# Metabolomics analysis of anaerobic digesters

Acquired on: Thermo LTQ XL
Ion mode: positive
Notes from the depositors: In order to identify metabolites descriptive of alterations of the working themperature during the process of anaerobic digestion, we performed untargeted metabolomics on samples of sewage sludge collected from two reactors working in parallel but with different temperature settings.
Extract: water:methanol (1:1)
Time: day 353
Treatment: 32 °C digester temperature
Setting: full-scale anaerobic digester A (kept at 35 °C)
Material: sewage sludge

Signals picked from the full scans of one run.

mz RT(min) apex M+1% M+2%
258.242 3.81 1.1e4 - -
397.294 3.81 8.1e3 - -
225.054 3.84 6.2e4 - -
59.060 3.87 1.8e5 - -
300.052 3.87 1.0e4 - -
287.116 3.93 4.7e4 - -
378.148 3.93 8.4e3 - -
60.044 3.97 2.7e5 - -
286.107 3.97 8.6e3 - -
99.055 3.98 8.5e3 - -
137.042 4.01 1.8e4 - -
118.086 4.01 8.4e3 - -
164.037 4.04 1.5e4 - -
88.075 4.06 2.7e5 2 -
344.227 4.06 6.9e4 - -
111.066 4.06 3.1e4 - -
371.298 4.06 1.2e4 - -
64.015 4.09 3.3e5 - -
69.044 4.09 1.9e5 - -
105.042 4.09 9.2e3 - -
60.044 4.11 3.4e5 - -
203.138 4.11 1.1e4 - -
365.157 4.11 1.0e4 - -
399.260 4.12 3.9e4 - -
113.070 4.12 9.0e3 - -
82.052 4.12 8.5e3 - -
270.084 4.12 7.7e3 - -
60.044 4.14 2.8e5 - -
141.065 4.14 8.2e3 - -
345.231 4.15 1.1e4 - -
452.394 4.15 1.0e4 - -
143.081 4.15 9.3e3 - -
400.263 4.18 8.3e3 - -
113.045 4.18 7.6e3 - -
270.091 4.20 3.2e4 - -
81.987 4.20 2.5e4 - -
272.196 4.20 1.9e4 - -
81.044 4.21 8.8e3 - -
136.062 4.25 1.3e5 - -
64.015 4.31 2.0e5 - -
88.075 4.32 3.0e5 - -
164.110 4.32 1.1e5 - -
244.190 4.34 4.8e4 14 -
81.987 4.36 2.5e4 - -
64.015 4.37 3.0e5 - -
195.122 4.37 2.3e4 - -
226.180 4.37 1.5e4 - -
287.116 4.43 5.6e4 16 -
274.280 4.43 7.5e3 - -
230.175 4.45 1.1e4 - -
340.047 4.45 7.6e3 - -
139.050 4.50 1.6e4 - -
274.266 4.50 8.1e3 - -
466.228 4.51 1.1e4 - -
60.044 4.53 3.0e5 - -
59.060 4.53 2.0e5 - -
69.044 4.53 1.8e5 2 -
159.043 4.53 8.7e4 - -
137.043 4.59 1.3e4 - -
259.107 4.60 1.1e4 - -
274.267 4.60 1.1e4 - -
60.044 4.62 3.2e5 - -
88.075 4.62 2.6e5 - -
59.060 4.62 2.0e5 - -
126.066 4.62 2.1e4 - -
284.098 4.62 1.0e4 - -
118.086 4.62 9.0e3 - -
280.036 4.62 7.6e3 - -
111.066 4.64 2.6e4 - -
452.394 4.64 7.8e3 - -
69.044 4.65 1.8e5 - -
187.144 4.67 9.2e3 - -
283.026 4.67 7.9e3 - -
164.056 4.70 7.6e3 - -
60.044 4.73 3.0e5 - -
79.990 4.73 1.1e4 - -
307.043 4.75 4.5e4 - -
242.113 4.75 1.8e4 - -
274.281 4.76 1.1e4 - -
166.974 4.76 8.1e3 - -
159.043 4.78 7.5e4 - -
333.263 4.78 1.6e4 - -
114.091 4.81 9.6e3 - -
64.015 4.82 2.8e5 - -
276.280 4.82 1.2e4 - -
59.060 4.84 2.1e5 - -
164.110 4.85 1.6e5 - -
112.050 4.85 7.9e3 - -
372.036 4.87 1.1e4 - -
213.053 4.87 1.1e4 - -
496.419 4.87 9.7e3 - -
88.075 4.88 2.7e5 3 -
286.119 4.88 1.8e4 - -
274.266 4.88 1.5e4 - -
137.047 4.88 1.4e4 - -
216.159 4.88 8.0e3 - -
69.044 4.90 1.8e5 - -
198.922 4.92 7.6e3 - -
101.071 4.93 5.1e4 - -
179.972 4.98 1.3e4 - -
